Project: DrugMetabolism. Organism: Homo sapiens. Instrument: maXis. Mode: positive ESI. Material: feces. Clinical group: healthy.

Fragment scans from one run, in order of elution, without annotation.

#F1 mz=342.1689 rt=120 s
105.034, 9%
163.075, 100%
165.117, 6%
166.097, 11%
179.139, 6%
214.109, 7%
223.099, 6%
305.068, 9%
309.350, 9%
313.076, 10%
333.869, 9%
342.164, 96%

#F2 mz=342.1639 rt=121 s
112.071, 7%
116.066, 8%
163.076, 100%
164.069, 11%
203.087, 7%
249.049, 7%
276.990, 8%
279.990, 6%
285.110, 7%
293.097, 7%
298.107, 7%
320.951, 6%
340.161, 6%
342.165, 38%

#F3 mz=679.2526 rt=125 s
337.104, 50%
337.144, 8%
365.137, 100%
366.140, 60%
402.011, 6%
422.066, 5%
461.109, 6%
484.569, 6%
487.551, 6%
527.768, 6%
557.033, 6%
582.997, 6%
591.015, 6%
595.555, 7%

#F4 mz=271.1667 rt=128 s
105.024, 6%
181.024, 13%
183.035, 7%
185.010, 8%
186.162, 6%
191.020, 8%
228.962, 7%
246.943, 7%
246.992, 12%
248.897, 6%
256.143, 7%
271.166, 100%

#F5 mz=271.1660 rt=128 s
81.028, 8%
114.097, 8%
125.090, 11%
135.079, 8%
145.099, 6%
154.088, 6%
167.014, 10%
174.968, 8%
204.053, 8%
225.152, 6%
235.070, 10%
235.203, 7%
247.889, 6%
271.165, 100%

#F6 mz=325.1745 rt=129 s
98.062, 3%
105.032, 4%
149.137, 3%
207.090, 4%
207.113, 19%
215.951, 3%
227.142, 4%
242.091, 4%
281.122, 3%
284.945, 4%
291.058, 3%
323.081, 4%
323.162, 4%
325.178, 100%

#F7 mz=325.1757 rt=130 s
136.998, 5%
170.995, 5%
189.103, 9%
207.111, 16%
208.101, 10%
224.088, 5%
225.127, 6%
230.065, 5%
247.198, 6%
285.124, 5%
289.151, 5%
292.090, 7%
323.168, 6%
325.177, 100%

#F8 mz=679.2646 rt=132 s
332.088, 4%
337.105, 44%
338.110, 11%
342.020, 4%
365.137, 100%
366.139, 26%
387.003, 4%
440.859, 4%
560.139, 4%
603.175, 5%
632.114, 4%
648.669, 4%
661.213, 5%
671.780, 5%

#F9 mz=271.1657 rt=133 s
136.074, 10%
139.113, 6%
143.012, 7%
153.080, 6%
155.100, 6%
158.998, 7%
189.039, 8%
197.084, 6%
209.064, 7%
228.896, 8%
248.072, 6%
251.075, 7%
254.102, 6%
271.166, 100%

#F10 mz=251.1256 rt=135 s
81.070, 10%
180.065, 7%
188.998, 8%
190.135, 6%
202.023, 7%
207.077, 7%
223.067, 13%
233.109, 5%
251.125, 100%

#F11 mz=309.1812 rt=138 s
84.076, 5%
149.005, 7%
158.051, 6%
194.123, 5%
209.139, 10%
211.111, 6%
212.049, 6%
225.080, 5%
237.875, 5%
243.050, 5%
291.928, 7%
298.137, 11%
303.043, 5%
309.181, 100%

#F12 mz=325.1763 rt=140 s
95.059, 4%
107.044, 4%
125.060, 5%
198.123, 4%
210.145, 4%
225.125, 9%
245.092, 6%
273.791, 4%
274.073, 4%
286.020, 4%
307.169, 8%
319.032, 4%
323.143, 11%
325.175, 100%

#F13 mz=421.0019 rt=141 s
196.113, 7%
207.064, 7%
219.026, 8%
221.019, 9%
222.066, 7%
237.967, 8%
238.987, 21%
240.975, 10%
271.054, 7%
327.087, 7%
395.694, 8%
418.502, 9%
419.005, 97%
420.998, 100%

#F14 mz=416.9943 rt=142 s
85.023, 29%
149.021, 33%
163.014, 49%
182.082, 38%
198.037, 26%
219.026, 34%
235.982, 30%
238.981, 100%
282.060, 28%
312.133, 29%
319.149, 29%
326.974, 52%
329.221, 30%
366.169, 32%

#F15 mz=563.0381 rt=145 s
223.200, 8%
249.104, 7%
271.034, 25%
293.014, 100%
311.028, 12%
313.186, 6%
334.042, 6%
337.113, 9%
400.449, 6%
477.014, 8%
488.070, 9%
501.030, 7%
525.190, 7%
553.964, 7%

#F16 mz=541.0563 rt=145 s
156.009, 17%
217.081, 8%
271.035, 100%
272.031, 19%
273.030, 14%
337.106, 7%
339.142, 8%
343.103, 7%
359.049, 7%
359.947, 8%
389.934, 7%
449.263, 7%
476.222, 8%
484.148, 8%

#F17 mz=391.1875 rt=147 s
149.057, 6%
159.077, 6%
195.108, 7%
232.109, 6%
257.002, 6%
273.057, 6%
273.124, 20%
291.136, 5%
302.140, 6%
338.763, 6%
372.189, 6%
374.205, 6%
387.172, 7%
391.188, 100%

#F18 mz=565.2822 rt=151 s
239.151, 3%
270.793, 3%
289.066, 4%
334.988, 3%
337.103, 9%
365.083, 7%
405.126, 3%
407.745, 4%
450.483, 4%
518.303, 4%
527.160, 13%
528.162, 5%
563.139, 7%
565.282, 100%

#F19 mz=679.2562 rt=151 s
127.106, 3%
192.865, 4%
306.063, 3%
337.107, 35%
338.117, 6%
344.131, 4%
365.137, 100%
366.137, 21%
367.141, 11%
426.179, 4%
444.955, 3%
493.100, 3%
530.981, 4%
593.014, 3%

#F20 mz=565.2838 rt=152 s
249.072, 5%
250.077, 2%
299.064, 3%
337.108, 12%
338.103, 3%
365.096, 2%
409.986, 2%
441.181, 2%
475.113, 2%
527.161, 6%
563.135, 18%
563.220, 2%
563.354, 2%
565.282, 100%

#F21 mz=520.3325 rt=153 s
87.038, 19%
90.058, 25%
165.154, 24%
177.110, 43%
337.103, 92%
371.228, 31%
380.144, 20%
413.226, 20%
423.143, 20%
487.550, 32%
503.308, 45%
504.314, 33%
517.213, 31%
520.337, 100%

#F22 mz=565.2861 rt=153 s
267.057, 20%
285.065, 15%
308.101, 9%
337.105, 18%
355.096, 10%
412.138, 10%
416.165, 9%
438.063, 10%
462.157, 9%
485.938, 9%
532.198, 13%
561.790, 12%
563.156, 100%
565.285, 59%

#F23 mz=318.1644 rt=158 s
149.057, 29%
150.061, 41%
161.042, 10%
165.055, 9%
186.038, 10%
187.044, 12%
195.114, 11%
243.126, 9%
267.950, 11%
277.114, 9%
284.177, 13%
300.102, 9%
316.153, 15%
318.166, 100%

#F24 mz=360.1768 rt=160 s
163.077, 14%
219.099, 6%
225.994, 8%
233.095, 9%
251.067, 10%
254.126, 6%
283.179, 7%
292.102, 7%
309.115, 8%
325.126, 7%
337.108, 9%
338.911, 6%
356.240, 8%
360.175, 100%

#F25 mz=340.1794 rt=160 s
84.051, 4%
89.054, 8%
120.078, 4%
126.110, 5%
144.072, 5%
161.058, 5%
163.073, 15%
168.977, 4%
243.132, 7%
259.139, 5%
266.163, 4%
337.108, 5%
338.110, 100%
340.180, 75%

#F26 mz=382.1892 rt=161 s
89.056, 2%
130.014, 2%
153.063, 2%
160.117, 3%
164.105, 2%
249.865, 2%
289.014, 2%
294.049, 3%
295.107, 2%
323.124, 2%
361.659, 2%
369.024, 2%
380.189, 7%
382.191, 100%

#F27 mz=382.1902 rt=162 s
89.058, 4%
105.035, 4%
117.084, 3%
227.968, 3%
251.945, 3%
261.130, 3%
263.070, 4%
277.138, 4%
285.229, 3%
319.683, 3%
322.139, 3%
329.015, 3%
337.131, 3%
382.188, 100%

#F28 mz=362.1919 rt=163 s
83.047, 5%
99.040, 3%
163.073, 11%
165.080, 4%
185.070, 4%
216.069, 4%
264.132, 3%
270.963, 3%
331.010, 4%
334.102, 4%
360.161, 3%
360.260, 3%
360.684, 4%
362.191, 100%

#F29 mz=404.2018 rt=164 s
89.042, 4%
110.068, 2%
112.050, 3%
134.090, 3%
149.059, 4%
263.081, 3%
283.024, 3%
337.106, 3%
378.993, 3%
393.199, 3%
394.211, 3%
401.702, 7%
402.198, 3%
404.203, 100%

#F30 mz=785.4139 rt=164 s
179.107, 6%
217.110, 5%
311.070, 6%
356.191, 5%
419.240, 5%
479.044, 6%
543.838, 5%
636.274, 6%
673.152, 6%
691.126, 7%
706.895, 6%
746.904, 6%
766.157, 6%
785.413, 100%

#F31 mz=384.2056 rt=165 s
89.056, 6%
133.084, 3%
184.100, 2%
188.106, 2%
222.095, 2%
311.192, 2%
313.202, 2%
335.003, 2%
373.231, 2%
381.696, 7%
382.123, 3%
382.196, 7%
382.695, 3%
384.203, 100%

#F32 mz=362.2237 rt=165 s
102.065, 33%
124.077, 84%
133.083, 100%
140.083, 30%
155.092, 55%
160.991, 27%
164.079, 31%
168.110, 27%
177.124, 43%
243.104, 38%
274.076, 31%
276.089, 28%
316.109, 26%
353.659, 28%

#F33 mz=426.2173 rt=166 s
89.053, 2%
111.039, 2%
178.998, 2%
198.127, 2%
230.114, 2%
267.124, 2%
348.665, 2%
378.944, 2%
393.210, 2%
401.041, 2%
423.205, 2%
423.702, 5%
424.209, 3%
426.215, 100%

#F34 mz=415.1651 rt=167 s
131.066, 5%
179.009, 3%
209.043, 4%
227.058, 21%
245.070, 28%
246.074, 3%
263.078, 28%
295.077, 3%
297.191, 3%
334.090, 5%
337.688, 3%
362.192, 3%
413.214, 6%
415.166, 100%

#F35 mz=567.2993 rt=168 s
89.058, 26%
133.086, 16%
177.109, 8%
250.149, 8%
251.136, 9%
285.075, 8%
389.210, 7%
411.111, 7%
456.718, 8%
497.694, 8%
564.288, 23%
564.780, 23%
565.296, 8%
567.298, 100%

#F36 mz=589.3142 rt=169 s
89.057, 2%
133.081, 3%
307.151, 3%
328.208, 3%
366.140, 3%
481.266, 3%
510.686, 2%
572.174, 3%
578.826, 7%
586.305, 31%
586.807, 14%
587.227, 2%
587.305, 14%
589.314, 100%

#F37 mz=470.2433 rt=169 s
128.069, 6%
148.085, 6%
248.039, 6%
253.119, 7%
308.009, 6%
342.135, 13%
343.141, 6%
381.896, 6%
392.114, 6%
459.253, 14%
467.223, 13%
467.260, 7%
467.282, 9%
470.242, 100%

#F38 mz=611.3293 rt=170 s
89.057, 3%
133.086, 8%
177.114, 3%
344.174, 3%
393.213, 3%
470.263, 4%
567.193, 3%
600.335, 4%
601.356, 3%
608.314, 12%
608.817, 11%
609.319, 8%
609.812, 4%
611.323, 100%

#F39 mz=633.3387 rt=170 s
133.080, 8%
241.109, 9%
261.120, 9%
307.163, 9%
337.101, 11%
467.522, 10%
470.228, 10%
547.468, 9%
601.328, 9%
608.813, 8%
622.343, 10%
630.323, 33%
630.839, 16%
633.341, 100%

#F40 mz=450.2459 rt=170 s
107.069, 5%
133.078, 7%
221.141, 6%
234.150, 5%
240.099, 5%
337.099, 5%
355.142, 6%
389.175, 6%
405.865, 6%
412.655, 5%
440.200, 5%
447.737, 12%
448.242, 13%
450.246, 100%

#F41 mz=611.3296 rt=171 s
99.043, 2%
133.081, 3%
151.095, 2%
180.101, 3%
371.226, 2%
437.233, 2%
464.496, 2%
486.257, 5%
600.332, 5%
600.833, 3%
608.315, 16%
608.819, 8%
609.315, 5%
611.326, 100%

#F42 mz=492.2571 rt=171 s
99.040, 14%
133.081, 13%
181.050, 13%
233.163, 10%
332.171, 10%
334.098, 17%
335.099, 10%
348.206, 10%
403.715, 10%
411.418, 10%
453.109, 10%
469.207, 14%
489.254, 11%
492.256, 100%

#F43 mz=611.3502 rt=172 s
89.057, 76%
131.068, 35%
133.084, 90%
177.110, 23%
199.099, 23%
210.113, 32%
288.148, 23%
331.176, 26%
337.104, 37%
415.261, 26%
470.261, 48%
608.309, 100%
608.826, 28%
609.320, 73%

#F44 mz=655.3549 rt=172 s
177.118, 4%
331.200, 5%
337.107, 54%
338.109, 47%
339.114, 13%
340.117, 6%
540.007, 3%
622.842, 5%
644.854, 3%
652.340, 19%
652.833, 20%
653.349, 5%
653.817, 4%
655.352, 100%

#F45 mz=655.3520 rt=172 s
177.111, 3%
239.146, 2%
337.104, 28%
338.108, 24%
339.109, 6%
503.312, 2%
644.358, 7%
644.861, 6%
652.346, 17%
652.852, 16%
653.346, 10%
653.426, 2%
653.850, 3%
655.352, 100%

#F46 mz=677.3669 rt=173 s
89.056, 9%
133.084, 12%
177.114, 8%
217.106, 7%
337.106, 43%
338.104, 10%
365.137, 92%
366.136, 16%
367.199, 7%
432.201, 7%
666.867, 12%
674.355, 10%
674.855, 11%
677.364, 100%

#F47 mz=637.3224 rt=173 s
133.084, 5%
343.170, 6%
344.135, 3%
344.173, 23%
345.179, 8%
469.261, 9%
470.258, 4%
471.280, 3%
512.237, 4%
633.349, 3%
633.854, 4%
634.307, 3%
634.345, 5%
637.324, 100%

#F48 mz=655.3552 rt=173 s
87.039, 5%
89.058, 14%
133.085, 24%
137.056, 5%
155.071, 4%
175.101, 4%
177.114, 6%
337.103, 41%
338.111, 37%
339.113, 7%
652.340, 16%
652.846, 10%
653.354, 9%
655.353, 100%

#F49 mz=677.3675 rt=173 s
89.057, 4%
133.087, 4%
329.187, 3%
337.105, 12%
365.137, 22%
366.138, 6%
655.377, 3%
666.368, 9%
666.879, 4%
667.376, 3%
674.352, 16%
674.859, 19%
675.368, 9%
677.364, 100%

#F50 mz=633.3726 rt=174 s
89.059, 41%
133.085, 38%
134.090, 19%
153.087, 27%
239.153, 25%
327.200, 25%
343.159, 26%
344.168, 100%
375.206, 21%
469.256, 22%
512.237, 54%
630.336, 23%
630.834, 34%
631.364, 19%

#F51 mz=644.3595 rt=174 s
89.055, 46%
133.084, 46%
202.063, 33%
224.116, 31%
297.027, 34%
307.994, 31%
321.094, 31%
343.118, 33%
437.233, 30%
463.229, 34%
474.223, 31%
530.230, 37%
602.026, 73%
644.361, 100%

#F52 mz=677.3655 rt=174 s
89.055, 7%
133.083, 10%
177.111, 7%
327.204, 4%
337.107, 14%
338.112, 5%
365.138, 43%
366.143, 6%
666.370, 9%
666.881, 5%
674.354, 19%
674.860, 20%
675.364, 10%
677.365, 100%

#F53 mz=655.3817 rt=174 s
87.041, 7%
89.054, 18%
133.083, 20%
175.094, 8%
177.114, 17%
239.149, 12%
331.176, 8%
337.107, 100%
338.108, 89%
415.256, 9%
419.232, 9%
536.318, 7%
652.332, 22%
652.847, 18%

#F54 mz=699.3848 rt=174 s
89.058, 7%
133.085, 8%
177.112, 4%
331.192, 3%
569.319, 3%
638.558, 3%
688.389, 5%
689.392, 3%
696.370, 26%
696.872, 17%
696.932, 4%
697.378, 16%
697.870, 7%
699.376, 100%

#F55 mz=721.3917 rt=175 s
124.085, 5%
133.085, 14%
177.115, 8%
239.149, 6%
394.127, 5%
419.230, 8%
557.546, 5%
673.241, 7%
705.711, 6%
710.405, 17%
718.372, 24%
718.880, 14%
719.402, 17%
721.393, 100%

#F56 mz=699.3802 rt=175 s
89.055, 3%
133.083, 8%
155.069, 3%
239.150, 3%
243.120, 3%
493.172, 3%
688.388, 5%
688.881, 4%
689.405, 3%
696.368, 11%
696.867, 15%
697.308, 4%
697.376, 6%
699.378, 100%

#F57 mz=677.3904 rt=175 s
89.057, 15%
99.046, 13%
111.043, 14%
133.085, 71%
155.068, 15%
177.114, 39%
221.135, 14%
243.126, 16%
316.183, 13%
337.102, 24%
365.137, 100%
674.353, 26%
674.847, 17%
674.898, 13%

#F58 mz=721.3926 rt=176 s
88.047, 3%
89.059, 8%
133.085, 20%
177.109, 3%
201.114, 3%
419.219, 5%
470.264, 4%
710.396, 8%
710.900, 6%
718.380, 11%
718.891, 16%
719.386, 7%
719.883, 3%
721.392, 100%

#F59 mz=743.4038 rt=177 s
89.055, 8%
133.084, 17%
137.058, 4%
177.109, 4%
179.136, 4%
283.179, 4%
393.203, 5%
435.533, 8%
732.419, 6%
732.914, 8%
740.391, 19%
740.901, 21%
741.410, 13%
743.401, 100%

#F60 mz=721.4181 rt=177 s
89.056, 62%
133.082, 100%
134.087, 25%
177.109, 33%
327.202, 22%
393.216, 21%
503.309, 36%
595.337, 23%
653.521, 23%
690.807, 24%
710.403, 40%
718.891, 53%
719.384, 25%
719.883, 24%

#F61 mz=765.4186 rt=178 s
89.055, 3%
133.084, 15%
177.106, 3%
283.172, 7%
419.223, 3%
577.524, 3%
754.410, 4%
754.925, 9%
761.899, 4%
762.404, 26%
762.921, 16%
763.424, 15%
763.914, 8%
765.417, 100%

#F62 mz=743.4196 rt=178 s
89.057, 46%
133.083, 100%
177.112, 57%
331.119, 20%
514.808, 18%
525.029, 22%
564.362, 19%
732.407, 26%
732.904, 30%
733.419, 37%
740.399, 44%
740.882, 62%
740.926, 48%
741.433, 23%

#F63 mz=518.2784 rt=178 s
89.056, 20%
166.092, 12%
177.113, 12%
181.104, 12%
267.180, 11%
269.768, 11%
277.099, 13%
337.101, 17%
366.018, 11%
510.612, 15%
510.936, 15%
515.930, 65%
516.270, 70%
518.276, 100%

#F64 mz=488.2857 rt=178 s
131.069, 9%
149.057, 13%
166.084, 11%
169.095, 9%
196.111, 40%
197.102, 13%
217.106, 9%
233.079, 13%
274.137, 9%
356.227, 10%
399.677, 10%
453.177, 11%
486.587, 19%
488.290, 100%

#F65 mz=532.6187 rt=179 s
144.077, 11%
180.099, 8%
256.016, 7%
260.039, 8%
301.163, 7%
305.189, 7%
437.235, 7%
439.186, 7%
481.258, 10%
487.549, 15%
530.616, 56%
530.792, 8%
530.948, 46%
532.620, 100%

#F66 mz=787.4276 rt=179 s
133.083, 13%
177.107, 7%
283.182, 7%
337.109, 6%
644.013, 5%
776.446, 5%
779.507, 5%
784.412, 22%
784.871, 9%
784.915, 12%
784.959, 9%
785.409, 14%
785.833, 6%
787.431, 100%

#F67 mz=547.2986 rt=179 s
133.084, 15%
233.074, 23%
268.194, 9%
337.105, 100%
338.098, 11%
339.115, 12%
349.184, 9%
390.179, 10%
438.232, 9%
479.240, 9%
483.218, 10%
532.630, 10%
545.286, 83%
545.625, 57%

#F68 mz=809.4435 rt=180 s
151.068, 8%
239.154, 8%
263.135, 8%
415.256, 11%
459.745, 9%
597.290, 8%
653.907, 9%
690.244, 9%
706.040, 8%
747.440, 8%
771.822, 9%
806.436, 21%
806.969, 15%
809.441, 100%

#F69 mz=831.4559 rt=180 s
89.055, 22%
134.101, 11%
469.140, 11%
473.114, 18%
522.175, 11%
538.082, 12%
583.118, 13%
597.343, 11%
611.314, 12%
634.146, 11%
692.956, 12%
828.462, 23%
828.979, 24%
831.454, 100%

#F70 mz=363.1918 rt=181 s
134.094, 8%
178.088, 7%
193.085, 7%
195.048, 9%
220.100, 13%
238.109, 100%
239.108, 12%
245.089, 9%
250.085, 13%
269.082, 9%
283.148, 8%
339.099, 8%
340.370, 10%
361.184, 14%

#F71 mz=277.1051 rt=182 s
105.031, 30%
125.098, 8%
187.099, 11%
192.036, 13%
207.083, 10%
214.070, 10%
226.083, 8%
234.938, 9%
254.943, 7%
257.160, 12%
260.028, 8%
260.113, 8%
275.097, 9%
277.101, 100%

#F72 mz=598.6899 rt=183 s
285.162, 2%
345.182, 28%
346.184, 8%
470.265, 47%
471.269, 22%
472.271, 4%
595.349, 100%
596.352, 73%

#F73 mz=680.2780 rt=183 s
252.975, 5%
331.203, 8%
332.216, 6%
337.105, 63%
338.107, 10%
361.051, 6%
365.082, 7%
365.139, 100%
366.143, 14%
523.205, 6%
545.211, 6%
553.166, 6%
556.186, 6%
562.562, 6%

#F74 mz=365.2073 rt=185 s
162.092, 18%
180.102, 56%
211.123, 8%
222.109, 15%
238.104, 9%
240.123, 99%
241.125, 24%
243.098, 11%
305.189, 30%
306.194, 18%
326.163, 8%
345.182, 12%
347.191, 15%
365.206, 100%

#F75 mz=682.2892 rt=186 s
207.118, 14%
208.133, 19%
278.123, 12%
331.201, 83%
332.203, 20%
333.220, 29%
334.224, 16%
337.104, 76%
338.108, 21%
365.136, 100%
366.140, 41%
371.235, 21%
405.222, 25%
682.290, 24%

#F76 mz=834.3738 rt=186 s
89.054, 6%
150.102, 6%
155.101, 6%
180.100, 100%
180.224, 7%
181.104, 20%
206.081, 8%
305.187, 58%
306.190, 22%
337.106, 6%
530.195, 68%
531.212, 12%
549.108, 6%
834.377, 43%

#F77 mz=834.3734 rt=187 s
180.102, 100%
305.187, 42%
306.194, 10%
337.099, 8%
438.178, 6%
459.154, 6%
489.973, 9%
530.198, 47%
531.192, 12%
718.709, 7%
741.928, 8%
757.374, 9%
821.008, 8%
834.365, 20%

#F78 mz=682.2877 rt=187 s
208.133, 40%
246.150, 14%
278.119, 8%
293.183, 10%
322.109, 10%
331.203, 67%
333.216, 23%
337.104, 49%
365.139, 100%
366.144, 18%
405.217, 16%
449.212, 10%
450.216, 11%
493.867, 8%

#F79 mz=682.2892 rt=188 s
206.117, 15%
208.133, 34%
322.110, 17%
331.202, 75%
332.208, 13%
333.218, 27%
337.103, 84%
338.108, 21%
365.139, 100%
366.139, 38%
405.222, 17%
449.210, 23%
450.214, 14%
680.281, 12%

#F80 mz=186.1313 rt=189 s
75.022, 5%
85.960, 8%
103.051, 7%
107.049, 6%
121.068, 7%
136.951, 6%
141.957, 6%
145.100, 14%
145.932, 6%
161.106, 6%
163.113, 100%
181.113, 6%
181.130, 13%
186.130, 9%

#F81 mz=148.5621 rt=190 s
105.030, 100%
120.040, 47%

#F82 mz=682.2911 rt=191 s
206.118, 5%
208.132, 45%
209.137, 8%
293.187, 9%
331.204, 10%
333.218, 100%
334.221, 18%
337.103, 34%
338.110, 12%
365.136, 54%
366.140, 31%
390.109, 9%
405.223, 5%
449.214, 6%

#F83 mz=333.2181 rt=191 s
126.092, 6%
135.078, 6%
149.058, 100%
150.058, 16%
160.985, 7%
180.103, 7%
207.002, 11%
208.133, 32%
209.145, 12%
210.133, 9%
233.020, 7%
282.096, 7%
284.051, 7%
331.206, 12%

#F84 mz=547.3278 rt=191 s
225.136, 9%
233.080, 17%
271.151, 11%
272.156, 8%
297.162, 23%
298.162, 14%
299.177, 10%
306.240, 8%
337.106, 100%
338.108, 20%
422.242, 18%
423.669, 8%
545.323, 11%
547.327, 51%

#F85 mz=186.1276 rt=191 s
75.023, 16%
77.001, 6%
84.958, 16%
106.941, 7%
123.080, 8%
126.956, 7%
127.091, 14%
145.101, 32%
146.106, 6%
148.986, 7%
163.114, 100%
163.939, 13%
164.109, 6%
181.127, 32%

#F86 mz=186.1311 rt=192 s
89.040, 5%
127.094, 12%
128.948, 6%
139.960, 5%
143.090, 7%
143.998, 6%
145.099, 14%
158.069, 8%
163.002, 8%
163.113, 100%
163.955, 5%
181.124, 9%
183.135, 7%
186.128, 14%

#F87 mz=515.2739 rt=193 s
168.102, 34%
174.093, 13%
180.111, 13%
192.055, 12%
223.094, 26%
293.187, 100%
294.191, 28%
354.076, 12%
363.189, 11%
364.184, 11%
381.178, 11%
441.087, 12%
481.125, 11%
515.274, 12%

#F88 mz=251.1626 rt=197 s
84.012, 9%
105.027, 6%
156.107, 11%
197.077, 8%
198.986, 6%
206.045, 11%
211.028, 7%
219.021, 6%
223.062, 9%
228.096, 6%
240.060, 6%
242.097, 6%
249.052, 6%
251.166, 100%

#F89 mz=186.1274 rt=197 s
89.039, 7%
91.035, 8%
122.017, 15%
127.091, 51%
140.095, 8%
142.118, 6%
145.102, 40%
151.158, 13%
153.059, 7%
162.999, 6%
163.113, 100%
180.023, 6%
181.123, 40%
182.949, 8%

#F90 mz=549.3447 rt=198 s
197.111, 4%
227.161, 6%
233.077, 5%
271.143, 6%
299.175, 28%
300.184, 43%
301.185, 9%
337.106, 42%
338.086, 5%
338.114, 5%
424.259, 6%
425.263, 22%
457.177, 5%
549.343, 100%

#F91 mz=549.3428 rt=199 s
126.089, 3%
241.168, 2%
297.072, 2%
299.174, 21%
300.183, 29%
301.184, 4%
337.106, 25%
338.103, 5%
424.266, 8%
425.270, 17%
426.270, 11%
547.225, 2%
547.324, 5%
549.345, 100%
